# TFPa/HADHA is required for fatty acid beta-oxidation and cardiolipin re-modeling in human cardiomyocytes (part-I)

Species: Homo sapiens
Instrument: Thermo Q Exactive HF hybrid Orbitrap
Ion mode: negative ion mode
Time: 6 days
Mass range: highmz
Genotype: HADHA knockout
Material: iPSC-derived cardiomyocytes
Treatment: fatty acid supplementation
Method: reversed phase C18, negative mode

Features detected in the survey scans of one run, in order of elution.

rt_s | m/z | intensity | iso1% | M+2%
359 | 1631.272 | 1.3e5 | 103 | 62
359 | 1617.250 | 9.0e4 | 97 | 48
359 | 1690.224 | 4.8e4 | 92 | 76
359 | 1561.211 | 4.3e4 | 111 | -
359 | 1713.278 | 2.0e4 | 92 | -
359 | 1613.201 | 2.4e4 | - | -
359 | 1589.242 | 1.9e4 | 54 | -
360 | 1589.232 | 2.2e4 | - | -
360 | 1630.205 | 2.0e4 | - | -
360 | 1687.249 | 1.8e4 | - | -
360 | 1566.177 | 7.3e4 | 108 | -
360 | 1725.277 | 3.0e4 | 108 | 63
360 | 1680.343 | 2.0e4 | 116 | -
360 | 1605.238 | 1.3e5 | 97 | 59
360 | 1643.265 | 1.3e5 | 88 | 45
360 | 1526.152 | 5.1e4 | 99 | -
360 | 1518.079 | 4.3e4 | 123 | -
360 | 1613.156 | 4.1e4 | - | -
360 | 1577.154 | 2.9e4 | - | -
360 | 1628.198 | 2.6e4 | 102 | -
360 | 1648.204 | 2.5e4 | 57 | -
360 | 1739.294 | 2.5e4 | 99 | 53
360 | 1422.152 | 2.0e4 | 82 | 40
360 | 1398.144 | 1.8e4 | - | -
360 | 1552.165 | 4.4e4 | - | -
360 | 1396.135 | 3.9e4 | - | -
360 | 1642.247 | 3.0e4 | - | -
360 | 1688.212 | 2.5e4 | 96 | -
360 | 1500.126 | 2.1e4 | - | -
361 | 1591.151 | 9.5e4 | - | -
361 | 1508.114 | 3.5e4 | - | -
361 | 1397.141 | 3.1e4 | - | -
361 | 1528.161 | 2.6e4 | - | -
361 | 1593.158 | 2.3e4 | - | -
362 | 1553.196 | 1.1e5 | 95 | 53
362 | 1590.151 | 1.0e5 | - | -
362 | 1592.155 | 5.4e4 | - | -
362 | 1534.121 | 5.1e4 | - | -
362 | 1509.108 | 3.2e4 | 93 | -
362 | 1382.960 | 2.3e4 | - | -
362 | 1714.148 | 2.3e4 | 98 | -
362 | 1345.114 | 1.9e4 | - | -
362 | 1717.243 | 6.5e4 | 68 | -
362 | 1319.098 | 1.1e5 | 101 | 43
362 | 1586.107 | 7.6e4 | 105 | -
362 | 1502.156 | 4.9e4 | - | -
362 | 1587.217 | 2.7e4 | 52 | -
362 | 1381.958 | 2.4e4 | - | -
362 | 1267.869 | 1.9e4 | - | -
362 | 1346.116 | 1.9e4 | - | -
362 | 1556.927 | 1.9e4 | - | -
362 | 1557.404 | 1.8e4 | - | -
363 | 1479.986 | 1.7e4 | 36 | -
363 | 1416.097 | 3.5e4 | 70 | 31
363 | 1613.218 | 3.0e4 | - | -
363 | 1535.122 | 3.9e4 | - | -
363 | 1702.222 | 8.3e4 | 107 | 71
363 | 1503.162 | 4.8e4 | 44 | 15
363 | 1720.177 | 1.7e4 | 129 | -
364 | 1624.143 | 8.9e4 | 110 | 67
364 | 1646.236 | 8.4e4 | 97 | 49
364 | 1664.190 | 7.1e4 | 105 | -
364 | 1716.244 | 6.1e4 | - | -
364 | 1484.107 | 5.4e4 | 98 | -
364 | 1415.094 | 3.7e4 | - | -
364 | 1705.221 | 2.7e4 | - | -
364 | 1719.230 | 2.6e4 | - | -
364 | 1614.117 | 3.5e4 | - | -
364 | 1487.127 | 2.8e4 | - | -
364 | 1706.147 | 2.4e4 | 99 | -
364 | 1616.119 | 2.3e4 | - | -
364 | 1643.127 | 1.9e4 | 54 | -
364 | 1619.151 | 1.9e4 | - | -
364 | 1642.142 | 3.5e4 | - | -
364 | 1729.241 | 2.2e4 | 64 | 39
365 | 1509.164 | 1.1e5 | - | -
365 | 1588.147 | 1.3e5 | 91 | -
365 | 1574.138 | 5.2e4 | 91 | 69
365 | 1530.197 | 4.0e4 | - | -
365 | 1593.090 | 2.1e4 | - | -
365 | 1434.091 | 2.0e4 | 104 | -
365 | 1728.242 | 1.9e4 | - | -
365 | 1670.149 | 1.8e4 | - | -
365 | 1686.264 | 1.8e4 | 81 | -
365 | 1656.132 | 1.7e4 | 111 | -
366 | 1277.844 | 2.0e4 | 91 | -
366 | 1540.166 | 1.3e5 | - | -
366 | 1446.092 | 6.5e4 | 95 | 56
366 | 1591.131 | 4.8e4 | - | -
366 | 1210.805 | 2.8e4 | 61 | 27
366 | 1592.099 | 2.1e4 | - | -
366 | 1602.168 | 1.8e4 | 64 | -
366 | 1534.175 | 1.3e5 | - | -
366 | 1529.203 | 6.0e4 | - | -
366 | 1614.172 | 5.9e4 | 86 | 61
366 | 1537.101 | 5.0e4 | - | -
366 | 1470.089 | 4.6e4 | 79 | -
366 | 1480.120 | 3.5e4 | - | -
366 | 1531.207 | 2.2e4 | - | -
366 | 1599.180 | 2.2e4 | - | -
366 | 1365.078 | 2.1e4 | - | -
366 | 1468.073 | 3.0e4 | - | -
367 | 1617.142 | 2.5e4 | - | -
367 | 1909.308 | 1.7e4 | 98 | -
367 | 1211.747 | 8.9e4 | 72 | -
367 | 1517.178 | 8.5e4 | 39 | 11
367 | 1536.095 | 5.1e4 | - | -
367 | 1481.121 | 3.3e4 | - | -
367 | 1469.075 | 3.1e4 | - | -
367 | 1600.157 | 3.1e4 | 79 | -
367 | 1623.179 | 2.8e4 | - | -
367 | 1366.081 | 2.3e4 | - | -
367 | 1442.102 | 2.2e4 | - | -
367 | 1542.074 | 1.8e4 | 121 | -
367 | 1478.113 | 1.7e4 | 47 | -
367 | 1239.782 | 6.2e4 | 80 | 33
367 | 1648.193 | 2.9e4 | 100 | -
367 | 1576.082 | 2.3e4 | 102 | -
367 | 1571.070 | 2.1e4 | 64 | 44
367 | 1568.091 | 1.9e4 | 106 | -
367 | 1481.909 | 1.7e4 | 85 | 47
368 | 1542.182 | 1.2e5 | 65 | 25
368 | 1550.196 | 6.6e4 | 119 | 46
368 | 1505.106 | 2.7e4 | - | -
368 | 1641.188 | 2.3e4 | - | -
368 | 1482.128 | 2.0e4 | - | -
368 | 1613.076 | 1.8e4 | - | -
368 | 1632.201 | 1.8e4 | 86 | 75
368 | 1555.219 | 3.5e4 | 123 | -
368 | 1561.196 | 2.5e4 | - | -
368 | 1610.105 | 2.3e4 | 108 | -
369 | 1568.193 | 9.4e4 | 64 | -
369 | 1604.099 | 5.1e4 | 85 | 60
369 | 1334.098 | 4.7e4 | 91 | -
369 | 1563.228 | 3.1e4 | 112 | 50
369 | 1576.202 | 2.8e4 | - | -
369 | 1583.087 | 2.1e4 | 91 | 48
369 | 1596.088 | 8.7e4 | - | -
369 | 1468.114 | 7.2e4 | 80 | 40
369 | 1602.103 | 6.4e4 | - | -
369 | 1503.128 | 3.8e4 | - | -
369 | 1513.189 | 2.9e4 | - | -
369 | 1598.081 | 2.9e4 | 33 | -
369 | 1642.187 | 1.9e4 | - | -
369 | 1578.212 | 1.8e4 | - | -
369 | 1483.100 | 1.8e4 | - | -
370 | 1678.090 | 1.9e4 | 103 | -
370 | 1603.104 | 4.8e4 | - | -
370 | 1504.111 | 4.0e4 | - | -
370 | 1577.212 | 2.9e4 | - | -
370 | 1498.901 | 2.7e4 | - | -
370 | 1581.086 | 2.5e4 | 70 | -
370 | 1499.306 | 2.4e4 | - | -
370 | 1490.340 | 2.4e4 | - | -
370 | 1557.228 | 2.1e4 | - | -
370 | 1944.335 | 2.0e4 | - | -
370 | 1460.107 | 8.9e4 | 86 | 49
370 | 1597.089 | 7.6e4 | - | -
370 | 1338.112 | 6.7e4 | 21 | -
370 | 1503.193 | 5.3e4 | - | -
370 | 1505.210 | 4.3e4 | - | -
370 | 1280.088 | 3.9e4 | 88 | 49
370 | 1499.350 | 3.0e4 | - | -
370 | 1401.106 | 2.8e4 | - | -
370 | 1570.209 | 2.4e4 | - | -
370 | 1590.088 | 2.2e4 | - | -
370 | 1511.112 | 1.7e4 | - | -
371 | 1586.124 | 1.9e4 | 96 | -
371 | 1279.997 | 1.8e4 | - | -
371 | 1502.189 | 1.3e5 | - | -
371 | 1535.200 | 8.9e4 | 21 | -
371 | 1536.125 | 7.5e4 | 95 | -
371 | 1588.083 | 6.6e4 | 82 | -
371 | 1384.866 | 6.1e4 | 28 | -
371 | 1391.091 | 5.9e4 | 93 | 52
371 | 1585.200 | 4.4e4 | 45 | -
371 | 1399.092 | 3.8e4 | 131 | -
371 | 1348.115 | 3.6e4 | 80 | 37
371 | 1294.102 | 3.2e4 | 55 | -
371 | 1486.119 | 3.1e4 | - | -
371 | 1591.182 | 2.6e4 | - | -
371 | 1943.331 | 1.8e4 | - | -
371 | 1302.109 | 1.8e4 | 104 | -
372 | 1339.863 | 8.4e4 | - | -
373 | 1566.151 | 9.4e4 | 104 | -
373 | 1594.098 | 4.1e4 | 101 | -
373 | 1592.198 | 3.9e4 | 107 | -
373 | 1935.325 | 2.7e4 | 117 | 60
373 | 1620.125 | 2.2e4 | - | -
373 | 1340.868 | 2.1e4 | - | -
373 | 1670.091 | 1.9e4 | 84 | -
373 | 1463.861 | 1.3e5 | 82 | 38
373 | 1554.125 | 1.2e5 | 102 | -
373 | 1622.100 | 2.5e4 | 85 | -
373 | 1379.990 | 2.5e4 | - | -
373 | 1609.115 | 1.7e4 | - | -
373 | 1243.870 | 1.7e4 | - | -
373 | 1417.856 | 1.2e5 | 76 | 32
373 | 1543.213 | 8.2e4 | 133 | 53
373 | 1477.877 | 7.7e4 | 93 | 42
